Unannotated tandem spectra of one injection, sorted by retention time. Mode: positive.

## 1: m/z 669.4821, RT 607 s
BEGIN PEAKS
669.4819 (I=999)
667.4568 (I=75)
226.9564 (I=64)
158.9701 (I=56)
667.7993 (I=55)
645.1160 (I=21)
644.1301 (I=21)
90.9805 (I=21)
666.4706 (I=20)
365.1387 (I=19)
216.9255 (I=15)
197.9762 (I=15)
644.0921 (I=13)
650.4305 (I=13)
666.5395 (I=13)
END PEAKS

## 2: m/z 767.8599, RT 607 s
BEGIN PEAKS
745.1974 (I=999)
744.8616 (I=937)
745.5316 (I=610)
745.8644 (I=352)
764.5421 (I=206)
226.9583 (I=195)
765.0446 (I=180)
746.2010 (I=165)
766.1907 (I=112)
765.5463 (I=72)
746.5374 (I=58)
766.0466 (I=42)
362.9357 (I=35)
764.1943 (I=33)
END PEAKS

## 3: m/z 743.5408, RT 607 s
BEGIN PEAKS
467.3203 (I=999)
743.5328 (I=987)
725.5064 (I=969)
496.3404 (I=813)
409.2740 (I=811)
725.8438 (I=788)
380.2577 (I=772)
737.5194 (I=745)
740.1724 (I=739)
447.3016 (I=711)
740.5141 (I=651)
621.4333 (I=588)
438.2985 (I=561)
679.4792 (I=547)
117.0948 (I=541)
226.9560 (I=522)
554.3865 (I=515)
741.5132 (I=486)
END PEAKS

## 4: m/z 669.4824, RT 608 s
BEGIN PEAKS
669.4825 (I=999)
226.9560 (I=63)
667.4614 (I=44)
667.7896 (I=30)
644.1070 (I=27)
158.9671 (I=24)
644.4451 (I=21)
666.4711 (I=19)
90.9789 (I=15)
666.0987 (I=14)
644.7612 (I=11)
352.8443 (I=10)
667.5608 (I=10)
650.4453 (I=9)
667.3992 (I=9)
END PEAKS

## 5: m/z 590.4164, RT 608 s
BEGIN PEAKS
590.4154 (I=999)
587.5607 (I=110)
571.0655 (I=87)
570.7330 (I=77)
142.9417 (I=55)
588.5646 (I=35)
588.4269 (I=24)
216.9292 (I=23)
571.3856 (I=22)
226.9588 (I=17)
588.4968 (I=17)
337.1121 (I=17)
587.4313 (I=15)
320.8734 (I=13)
505.3394 (I=12)
555.3768 (I=12)
120.9929 (I=12)
END PEAKS

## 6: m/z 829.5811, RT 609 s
BEGIN PEAKS
829.5772 (I=999)
226.9562 (I=46)
352.9048 (I=22)
621.4307 (I=21)
737.5194 (I=21)
218.9228 (I=20)
216.9268 (I=19)
389.2609 (I=19)
447.3047 (I=18)
827.5822 (I=18)
117.0931 (I=18)
679.4686 (I=17)
795.5640 (I=17)
563.3920 (I=16)
758.5359 (I=16)
793.5652 (I=16)
175.1371 (I=15)
744.8579 (I=12)
END PEAKS

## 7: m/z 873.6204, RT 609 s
BEGIN PEAKS
873.6223 (I=999)
844.6019 (I=205)
845.1042 (I=133)
845.6059 (I=43)
846.1047 (I=11)
447.3084 (I=10)
226.9592 (I=10)
563.3873 (I=8)
505.3479 (I=8)
679.4735 (I=8)
737.5159 (I=7)
389.2576 (I=7)
99.0832 (I=7)
871.5872 (I=6)
END PEAKS

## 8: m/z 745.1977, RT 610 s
BEGIN PEAKS
745.1972 (I=999)
742.5282 (I=20)
743.0378 (I=14)
438.2988 (I=12)
496.3410 (I=12)
725.8478 (I=11)
409.2778 (I=10)
737.5150 (I=10)
743.5338 (I=9)
467.3161 (I=9)
679.4751 (I=9)
725.5078 (I=8)
525.3643 (I=8)
447.3038 (I=8)
525.8643 (I=8)
438.8023 (I=7)
496.8455 (I=7)
726.1817 (I=7)
END PEAKS

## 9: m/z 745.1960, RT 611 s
BEGIN PEAKS
745.1960 (I=999)
742.5309 (I=14)
467.3203 (I=12)
743.0314 (I=11)
409.2771 (I=11)
496.3429 (I=11)
743.5259 (I=10)
525.3594 (I=9)
725.8514 (I=8)
438.2984 (I=8)
679.4727 (I=8)
447.3024 (I=6)
737.5132 (I=6)
380.2520 (I=6)
117.0936 (I=6)
496.8440 (I=6)
505.3495 (I=6)
389.2586 (I=5)
END PEAKS

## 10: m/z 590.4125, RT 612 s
BEGIN PEAKS
590.4132 (I=999)
587.5634 (I=17)
142.9414 (I=6)
588.5676 (I=5)
447.2974 (I=5)
END PEAKS

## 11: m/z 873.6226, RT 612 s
BEGIN PEAKS
873.6219 (I=999)
844.6013 (I=7)
505.3442 (I=7)
679.4757 (I=6)
845.1023 (I=6)
447.3051 (I=6)
795.5651 (I=6)
621.4332 (I=6)
563.3886 (I=6)
737.5179 (I=5)
117.0943 (I=5)
END PEAKS

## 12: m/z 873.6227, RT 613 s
BEGIN PEAKS
873.6229 (I=999)
679.4757 (I=7)
737.5177 (I=6)
621.4323 (I=6)
505.3470 (I=6)
563.3890 (I=6)
447.3026 (I=5)
END PEAKS

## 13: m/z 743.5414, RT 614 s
BEGIN PEAKS
467.3177 (I=999)
496.3371 (I=959)
737.5176 (I=827)
438.2976 (I=812)
409.2746 (I=795)
380.2587 (I=722)
740.5161 (I=668)
743.5412 (I=650)
438.7978 (I=646)
505.3434 (I=626)
447.3031 (I=573)
679.4709 (I=563)
554.3859 (I=547)
389.2587 (I=516)
725.5089 (I=497)
738.5266 (I=496)
554.8857 (I=490)
226.9559 (I=475)
END PEAKS

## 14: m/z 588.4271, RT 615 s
BEGIN PEAKS
447.3030 (I=999)
389.2610 (I=808)
505.3435 (I=801)
563.3917 (I=801)
409.2786 (I=689)
331.2190 (I=567)
371.2478 (I=484)
117.0926 (I=447)
380.2561 (I=441)
438.3032 (I=424)
525.3651 (I=406)
588.4211 (I=399)
496.3401 (I=372)
467.3233 (I=361)
END PEAKS

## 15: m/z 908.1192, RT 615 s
BEGIN PEAKS
873.6224 (I=999)
874.1246 (I=889)
874.6267 (I=488)
875.1265 (I=187)
875.6275 (I=56)
END PEAKS

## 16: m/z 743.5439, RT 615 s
BEGIN PEAKS
467.3200 (I=999)
496.3390 (I=945)
438.2941 (I=803)
447.3008 (I=751)
737.5142 (I=733)
389.2593 (I=642)
380.2547 (I=624)
438.7992 (I=600)
409.2751 (I=534)
525.3604 (I=505)
525.8649 (I=477)
741.5204 (I=470)
351.2324 (I=457)
679.4728 (I=456)
467.8232 (I=452)
741.8381 (I=435)
563.3850 (I=420)
554.3927 (I=410)
END PEAKS

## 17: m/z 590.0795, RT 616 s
BEGIN PEAKS
590.0789 (I=999)
447.3009 (I=6)
END PEAKS

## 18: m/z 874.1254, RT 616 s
BEGIN PEAKS
874.1242 (I=999)
872.6143 (I=21)
621.4324 (I=6)
END PEAKS

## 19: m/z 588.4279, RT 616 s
BEGIN PEAKS
447.3037 (I=999)
389.2587 (I=794)
563.3875 (I=689)
505.3471 (I=653)
380.2572 (I=518)
409.2747 (I=476)
438.2968 (I=447)
467.3232 (I=353)
117.0934 (I=341)
175.1385 (I=340)
331.2161 (I=305)
585.3990 (I=276)
467.8243 (I=273)
END PEAKS

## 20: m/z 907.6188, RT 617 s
BEGIN PEAKS
873.6224 (I=999)
874.1255 (I=920)
874.6266 (I=563)
875.1274 (I=218)
875.6285 (I=51)
END PEAKS

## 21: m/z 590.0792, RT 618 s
BEGIN PEAKS
590.0792 (I=999)
447.3028 (I=6)
END PEAKS

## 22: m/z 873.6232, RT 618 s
BEGIN PEAKS
873.6225 (I=999)
621.4324 (I=6)
679.4726 (I=6)
563.3880 (I=5)
END PEAKS

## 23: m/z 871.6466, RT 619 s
BEGIN PEAKS
621.4322 (I=999)
563.3874 (I=899)
447.3044 (I=836)
679.4760 (I=824)
505.3457 (I=749)
737.5154 (I=692)
389.2610 (I=663)
795.5577 (I=498)
175.1370 (I=491)
117.0941 (I=419)
186.1283 (I=391)
157.1081 (I=390)
738.5184 (I=376)
680.4779 (I=369)
853.6025 (I=342)
868.5853 (I=331)
233.1801 (I=315)
622.4355 (I=308)
END PEAKS

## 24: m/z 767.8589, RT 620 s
BEGIN PEAKS
745.1961 (I=999)
744.8628 (I=924)
745.5308 (I=654)
745.8656 (I=376)
746.1995 (I=174)
226.9565 (I=95)
764.5430 (I=66)
746.5364 (I=44)
764.2092 (I=39)
764.8799 (I=35)
END PEAKS

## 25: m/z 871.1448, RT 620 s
BEGIN PEAKS
621.4327 (I=999)
679.4739 (I=970)
505.3467 (I=916)
447.3024 (I=872)
737.5154 (I=802)
563.3872 (I=780)
175.1370 (I=598)
795.5636 (I=597)
389.2607 (I=595)
117.0936 (I=563)
186.1288 (I=464)
853.6084 (I=390)
233.1797 (I=354)
157.1075 (I=349)
622.4362 (I=343)
738.5153 (I=328)
680.4686 (I=327)
867.6113 (I=321)
END PEAKS

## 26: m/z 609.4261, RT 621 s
BEGIN PEAKS
609.4287 (I=999)
590.0825 (I=194)
590.4153 (I=142)
590.7498 (I=77)
226.9588 (I=24)
591.0806 (I=21)
158.9679 (I=17)
129.9895 (I=15)
265.9703 (I=15)
337.1212 (I=14)
90.9788 (I=12)
606.4541 (I=12)
606.4193 (I=9)
607.9155 (I=8)
590.0129 (I=8)
END PEAKS

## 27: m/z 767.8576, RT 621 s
BEGIN PEAKS
745.1971 (I=999)
744.8627 (I=896)
745.5305 (I=650)
745.8655 (I=335)
746.2034 (I=160)
764.5442 (I=104)
226.9571 (I=104)
764.8811 (I=66)
746.5377 (I=59)
764.2083 (I=48)
765.6028 (I=31)
END PEAKS

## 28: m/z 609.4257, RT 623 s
BEGIN PEAKS
609.4263 (I=999)
590.0785 (I=36)
590.4101 (I=26)
590.7570 (I=17)
158.9673 (I=11)
226.9578 (I=8)
389.2594 (I=7)
505.3416 (I=6)
447.3024 (I=6)
END PEAKS

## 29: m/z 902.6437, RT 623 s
BEGIN PEAKS
902.6441 (I=999)
873.6225 (I=112)
874.1249 (I=83)
874.6240 (I=30)
226.9574 (I=15)
505.3390 (I=8)
563.3897 (I=8)
621.4278 (I=7)
795.5667 (I=7)
679.4651 (I=6)
430.9241 (I=6)
737.5147 (I=6)
866.6130 (I=5)
175.1351 (I=5)
853.6107 (I=5)
447.3044 (I=5)
END PEAKS

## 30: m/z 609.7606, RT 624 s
BEGIN PEAKS
609.7599 (I=999)
590.0812 (I=9)
590.4158 (I=7)
447.3010 (I=6)
389.2596 (I=6)
END PEAKS

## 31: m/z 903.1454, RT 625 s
BEGIN PEAKS
903.1440 (I=999)
901.6347 (I=45)
873.6169 (I=28)
874.1253 (I=21)
226.9565 (I=9)
874.6222 (I=8)
563.3852 (I=8)
679.4701 (I=7)
737.5146 (I=6)
621.4338 (I=6)
447.3037 (I=6)
795.5568 (I=6)
END PEAKS

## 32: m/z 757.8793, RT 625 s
BEGIN PEAKS
754.8632 (I=999)
756.1840 (I=893)
754.5255 (I=817)
496.3426 (I=717)
447.3025 (I=710)
467.3190 (I=663)
525.3608 (I=656)
438.2990 (I=632)
409.2770 (I=607)
226.9565 (I=602)
679.4719 (I=575)
737.5186 (I=571)
754.1887 (I=508)
389.2604 (I=501)
505.3483 (I=492)
380.2530 (I=481)
621.4322 (I=454)
563.3901 (I=409)
END PEAKS

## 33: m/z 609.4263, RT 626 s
BEGIN PEAKS
609.4266 (I=999)
447.3023 (I=6)
END PEAKS

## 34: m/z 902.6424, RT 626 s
BEGIN PEAKS
902.6436 (I=999)
737.5205 (I=8)
621.4301 (I=7)
873.6210 (I=6)
563.3867 (I=6)
679.4695 (I=6)
505.3462 (I=6)
447.3045 (I=6)
END PEAKS

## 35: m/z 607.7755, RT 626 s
BEGIN PEAKS
447.3008 (I=999)
389.2598 (I=918)
505.3465 (I=663)
563.3856 (I=618)
226.9580 (I=578)
265.9678 (I=572)
605.4445 (I=537)
438.2997 (I=451)
409.2745 (I=434)
380.2560 (I=423)
467.3201 (I=413)
506.3509 (I=377)
157.1051 (I=361)
604.5574 (I=310)
438.8014 (I=307)
467.8204 (I=304)
END PEAKS

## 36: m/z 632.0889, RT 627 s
BEGIN PEAKS
609.7599 (I=999)
609.4275 (I=875)
610.0949 (I=674)
610.4288 (I=274)
226.9570 (I=247)
158.9687 (I=133)
609.0924 (I=44)
610.7703 (I=40)
END PEAKS

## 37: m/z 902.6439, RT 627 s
BEGIN PEAKS
902.6437 (I=999)
679.4758 (I=7)
621.4333 (I=6)
505.3436 (I=6)
737.5192 (I=6)
563.3911 (I=6)
795.5621 (I=5)
END PEAKS

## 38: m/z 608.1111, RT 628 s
BEGIN PEAKS
447.3035 (I=999)
389.2599 (I=838)
505.3455 (I=703)
563.3837 (I=614)
438.3010 (I=524)
409.2765 (I=503)
467.3195 (I=446)
265.9686 (I=418)
371.2491 (I=367)
380.2539 (I=359)
496.3481 (I=350)
226.9555 (I=342)
409.7788 (I=323)
564.3959 (I=323)
END PEAKS

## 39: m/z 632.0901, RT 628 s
BEGIN PEAKS
609.4263 (I=999)
609.7606 (I=974)
610.0953 (I=708)
610.4302 (I=303)
226.9564 (I=247)
158.9678 (I=101)
610.7649 (I=80)
628.7798 (I=35)
629.4443 (I=31)
END PEAKS

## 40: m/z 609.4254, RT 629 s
BEGIN PEAKS
609.7599 (I=999)
609.4252 (I=908)
608.7552 (I=18)
609.0892 (I=17)
END PEAKS

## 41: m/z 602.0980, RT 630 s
BEGIN PEAKS
599.7450 (I=999)
599.4119 (I=809)
447.3026 (I=523)
409.2769 (I=448)
600.0813 (I=423)
389.2571 (I=350)
226.9562 (I=340)
438.2938 (I=316)
380.2519 (I=308)
600.4168 (I=280)
467.3203 (I=264)
505.3459 (I=245)
496.3423 (I=241)
343.2298 (I=221)
175.1382 (I=220)
313.2050 (I=203)
331.2146 (I=203)
157.1080 (I=197)
END PEAKS

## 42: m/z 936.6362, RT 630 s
BEGIN PEAKS
902.6440 (I=999)
903.1451 (I=989)
903.6462 (I=617)
904.1465 (I=272)
904.6488 (I=64)
END PEAKS

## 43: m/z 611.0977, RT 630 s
BEGIN PEAKS
609.4254 (I=999)
END PEAKS

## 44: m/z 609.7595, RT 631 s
BEGIN PEAKS
609.7595 (I=999)
447.3020 (I=5)
END PEAKS

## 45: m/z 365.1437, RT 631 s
BEGIN PEAKS
365.1440 (I=999)
90.9782 (I=509)
158.9678 (I=284)
226.9554 (I=133)
161.0230 (I=42)
105.0358 (I=33)
END PEAKS

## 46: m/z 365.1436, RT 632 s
BEGIN PEAKS
365.1439 (I=999)
90.9781 (I=554)
158.9673 (I=436)
226.9568 (I=158)
243.1059 (I=62)
105.0388 (I=40)
161.0231 (I=30)
363.2224 (I=26)
END PEAKS

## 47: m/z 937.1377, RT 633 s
BEGIN PEAKS
902.6421 (I=999)
903.1443 (I=922)
903.6453 (I=475)
904.1474 (I=234)
904.6517 (I=65)
END PEAKS

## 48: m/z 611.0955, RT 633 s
BEGIN PEAKS
609.4250 (I=999)
END PEAKS

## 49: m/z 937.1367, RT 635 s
BEGIN PEAKS
902.6433 (I=999)
903.1440 (I=761)
903.6440 (I=410)
904.1456 (I=214)
904.6476 (I=67)
933.1619 (I=53)
END PEAKS

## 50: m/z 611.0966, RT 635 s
BEGIN PEAKS
609.4253 (I=999)
END PEAKS

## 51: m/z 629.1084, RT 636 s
BEGIN PEAKS
629.1072 (I=999)
609.4261 (I=209)
609.7587 (I=189)
610.0953 (I=107)
610.4303 (I=37)
226.9568 (I=19)
317.1767 (I=18)
610.7600 (I=15)
625.5176 (I=13)
158.9689 (I=11)
626.5181 (I=9)
218.9240 (I=9)
90.9779 (I=8)
505.3475 (I=8)
621.4389 (I=7)
496.3411 (I=7)
563.3904 (I=6)
END PEAKS

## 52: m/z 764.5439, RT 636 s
BEGIN PEAKS
764.5417 (I=999)
745.1937 (I=559)
744.8596 (I=437)
745.5310 (I=319)
745.8620 (I=142)
746.1910 (I=73)
226.9562 (I=54)
761.1895 (I=50)
727.5218 (I=45)
761.5295 (I=44)
158.9672 (I=28)
760.8526 (I=26)
216.9282 (I=24)
728.0274 (I=21)
761.8456 (I=20)
END PEAKS

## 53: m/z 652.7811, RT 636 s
BEGIN PEAKS
337.1114 (I=999)
338.1148 (I=186)
629.1077 (I=154)
628.7742 (I=151)
652.7812 (I=139)
629.4414 (I=60)
609.7582 (I=31)
END PEAKS

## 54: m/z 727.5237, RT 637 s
BEGIN PEAKS
727.5236 (I=999)
226.9563 (I=68)
724.2597 (I=66)
724.5168 (I=62)
725.5081 (I=54)
725.8316 (I=50)
724.7633 (I=49)
216.9309 (I=38)
725.5778 (I=27)
158.9691 (I=25)
265.9729 (I=25)
724.8403 (I=24)
592.5420 (I=23)
724.0158 (I=22)
725.1686 (I=20)
682.7976 (I=17)
129.9896 (I=16)
726.0038 (I=16)
END PEAKS

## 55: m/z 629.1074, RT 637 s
BEGIN PEAKS
629.1074 (I=999)
609.4249 (I=57)
609.7587 (I=46)
610.0905 (I=23)
610.4319 (I=12)
226.9565 (I=9)
438.2965 (I=8)
158.9674 (I=7)
626.5172 (I=6)
625.5214 (I=6)
505.3466 (I=5)
389.2565 (I=5)
END PEAKS

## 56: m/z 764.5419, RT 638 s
BEGIN PEAKS
764.5413 (I=999)
745.1935 (I=367)
744.8596 (I=332)
745.5307 (I=247)
745.8643 (I=95)
226.9544 (I=49)
761.1863 (I=47)
761.5280 (I=46)
746.1974 (I=39)
727.5231 (I=26)
760.8535 (I=24)
761.8499 (I=21)
728.0233 (I=21)
746.5310 (I=18)
158.9674 (I=17)
762.1777 (I=17)
745.1015 (I=16)
216.9281 (I=16)
END PEAKS

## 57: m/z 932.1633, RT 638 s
BEGIN PEAKS
932.1637 (I=999)
902.6426 (I=99)
903.1387 (I=95)
930.6537 (I=62)
903.6413 (I=47)
904.1498 (I=15)
795.5615 (I=9)
117.0918 (I=8)
679.4768 (I=7)
737.5214 (I=7)
621.4348 (I=7)
505.3390 (I=7)
265.9676 (I=6)
447.2973 (I=6)
226.9570 (I=6)
END PEAKS

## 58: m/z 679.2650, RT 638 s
BEGIN PEAKS
365.1429 (I=999)
337.1115 (I=473)
366.1474 (I=268)
338.1142 (I=119)
653.4424 (I=36)
226.9542 (I=36)
653.1154 (I=31)
677.4550 (I=30)
END PEAKS

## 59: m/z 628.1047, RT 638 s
BEGIN PEAKS
628.1011 (I=999)
609.4240 (I=261)
609.7571 (I=226)
226.9562 (I=178)
158.9680 (I=155)
216.9269 (I=146)
626.5191 (I=110)
625.5098 (I=105)
621.4349 (I=97)
389.2567 (I=96)
438.2955 (I=91)
409.2801 (I=88)
610.0959 (I=87)
467.3129 (I=84)
317.1780 (I=76)
218.9254 (I=69)
505.3426 (I=68)
563.3902 (I=67)
END PEAKS

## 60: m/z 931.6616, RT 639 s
BEGIN PEAKS
931.6620 (I=999)
903.1442 (I=28)
902.6383 (I=23)
903.6498 (I=8)
505.3448 (I=8)
226.9574 (I=7)
795.5618 (I=6)
679.4688 (I=6)
117.0944 (I=6)
175.1367 (I=6)
621.4325 (I=5)
563.3841 (I=5)
737.5146 (I=5)
447.3036 (I=5)
END PEAKS

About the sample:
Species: Homo sapiens
Mass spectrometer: impact
Material: Stool
Method: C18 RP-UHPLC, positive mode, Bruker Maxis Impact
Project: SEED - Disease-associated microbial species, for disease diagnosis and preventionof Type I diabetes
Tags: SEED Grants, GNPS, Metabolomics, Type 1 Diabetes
